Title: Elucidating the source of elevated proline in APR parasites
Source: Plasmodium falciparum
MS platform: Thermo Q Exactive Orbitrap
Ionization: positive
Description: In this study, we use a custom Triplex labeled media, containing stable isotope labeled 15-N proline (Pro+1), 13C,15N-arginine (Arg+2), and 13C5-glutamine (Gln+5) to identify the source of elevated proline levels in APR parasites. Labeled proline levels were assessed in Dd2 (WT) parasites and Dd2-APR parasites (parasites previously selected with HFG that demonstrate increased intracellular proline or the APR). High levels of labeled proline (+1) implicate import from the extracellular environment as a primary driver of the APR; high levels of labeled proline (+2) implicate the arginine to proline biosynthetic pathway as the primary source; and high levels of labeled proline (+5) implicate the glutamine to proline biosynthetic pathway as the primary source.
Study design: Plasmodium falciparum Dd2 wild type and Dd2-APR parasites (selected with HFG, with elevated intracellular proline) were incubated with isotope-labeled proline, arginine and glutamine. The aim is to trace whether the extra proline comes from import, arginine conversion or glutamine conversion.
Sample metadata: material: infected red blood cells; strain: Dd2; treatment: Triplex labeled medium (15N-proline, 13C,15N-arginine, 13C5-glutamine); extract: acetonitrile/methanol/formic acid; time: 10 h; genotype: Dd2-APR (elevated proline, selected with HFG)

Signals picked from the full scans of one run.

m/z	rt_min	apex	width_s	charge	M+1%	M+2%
244.093	5.78	1.3e6	5	1	11	-
284.332	5.80	1.1e7	5	1	20	2
214.253	5.80	3.0e6	5	1	16	1
230.248	5.80	2.9e6	5	1	16	-
231.171	5.82	2.1e6	6	1	12	-
124.087	5.82	1.3e6	4	-	-	-
217.155	5.85	3.2e6	7	1	11	-
100.076	5.88	1.3e7	1	-	-	-
277.090	5.89	2.2e6	8	-	-	-
100.076	5.90	1.3e7	3	-	-	-
124.087	5.91	1.2e6	2	-	-	-
130.159	5.91	3.2e7	6	1	0	-
131.163	5.93	2.8e6	6	1	4	-
250.080	5.93	1.6e6	5	1	9	-
203.139	5.94	1.4e7	6	1	10	1
228.269	5.94	2.2e6	4	1	16	2
100.076	5.94	1.4e7	6	-	-	-
100.076	6.02	1.3e7	1	1	0	-
144.982	6.06	4.3e6	8	1	4	45
100.076	6.14	1.3e7	1	-	-	-
242.075	6.20	1.5e6	5	1	14	4
256.091	6.21	4.8e6	5	1	15	5
141.959	6.25	1.9e6	3	-	-	-
182.986	6.27	3.6e6	3	-	-	-
270.106	6.30	5.2e6	5	1	14	4
100.076	6.36	1.3e7	1	-	-	-
100.076	6.36	1.3e7	1	-	-	-
114.066	6.39	1.3e6	2	-	-	-
124.087	6.39	1.2e6	5	-	-	-
284.122	6.41	1.7e6	5	1	17	5
114.066	6.41	1.4e6	3	1	5	-
101.071	6.41	1.4e6	7	1	5	-
188.071	6.47	2.9e6	4	1	12	-
205.098	6.47	1.4e6	3	1	13	-
782.570	6.50	4.6e6	7	1	45	-
744.591	6.52	3.1e6	4	1	46	-
780.554	6.52	1.3e6	7	1	46	-
742.576	6.53	1.4e6	4	1	44	-
788.617	6.53	1.5e7	4	1	44	11
786.601	6.54	1.3e7	4	1	46	-
428.374	6.54	3.9e6	4	1	25	4
784.586	6.55	5.4e6	4	1	44	-
730.576	6.55	1.8e6	3	1	46	-
774.601	6.56	5.8e6	4	1	42	11
772.586	6.56	1.8e6	5	1	47	-
426.358	6.58	1.6e6	5	-	-	-
760.586	6.58	1.3e8	5	1	44	13
184.074	6.58	1.9e7	9	1	5	1
84.507	6.58	1.9e6	3	-	-	-
125.000	6.58	1.8e6	9	-	-	-
84.508	6.58	5.9e6	3	-	-	-
84.619	6.59	2.5e6	4	-	-	-
758.570	6.59	4.0e7	6	1	45	-
84.508	6.59	5.5e6	1	-	-	-
84.284	6.59	1.7e6	5	-	-	-
746.571	6.61	8.4e6	5	1	45	-
756.554	6.61	5.7e6	7	1	48	-
748.585	6.62	3.2e6	5	1	41	11
732.555	6.62	1.6e7	5	1	42	-
744.554	6.62	1.5e6	5	1	44	-
734.570	6.63	4.5e7	5	-	-	-
81.617	6.63	1.9e6	2	-	-	-
736.577	6.63	4.9e6	4	-	-	-
735.574	6.65	1.9e7	5	-	-	-
84.508	6.65	2.8e6	3	-	-	-
730.539	6.65	2.1e6	4	-	-	-
720.555	6.66	6.3e6	3	1	41	10
127.125	6.66	1.9e6	1	-	-	-
120.081	6.67	3.1e6	3	1	9	-
166.087	6.67	3.0e6	4	-	-	-
128.131	6.68	1.1e7	2	1	7	-
706.539	6.68	7.0e6	4	1	41	10
260.107	6.69	1.5e6	6	1	12	5
174.137	6.69	1.9e7	5	1	11	-
128.131	6.69	1.2e7	2	1	8	-
127.125	6.69	2.5e6	2	-	-	-
173.131	6.70	1.8e6	5	-	-	-
120.081	6.70	2.2e6	3	-	-	-
218.101	6.72	1.5e6	5	-	-	-
182.986	6.76	2.5e6	2	1	5	11
141.959	6.76	1.3e6	2	-	-	-
101.071	6.78	1.3e6	4	1	5	-
144.982	6.80	4.0e6	2	1	4	43
100.076	6.88	1.1e7	2	-	-	-
86.096	6.91	2.4e6	2	-	-	-
86.097	6.91	2.3e6	1	1	6	-
176.066	6.92	1.2e6	4	1	7	-
132.102	6.93	4.7e6	5	1	6	-
86.096	6.93	2.5e6	2	1	6	-
144.982	6.93	2.4e6	2	1	4	43
184.074	6.98	4.5e6	6	1	5	1
74.096	6.98	2.2e6	3	-	-	-
100.076	6.99	1.0e7	2	-	-	-
74.096	6.99	2.6e6	6	-	-	-
100.076	7.01	1.1e7	6	-	-	-
86.096	7.05	2.0e6	5	-	-	-
731.607	7.11	2.9e6	4	1	45	-
100.076	7.12	1.1e7	1	-	-	-
705.591	7.12	1.8e6	4	1	43	11
90.977	7.13	2.6e6	1	-	-	-
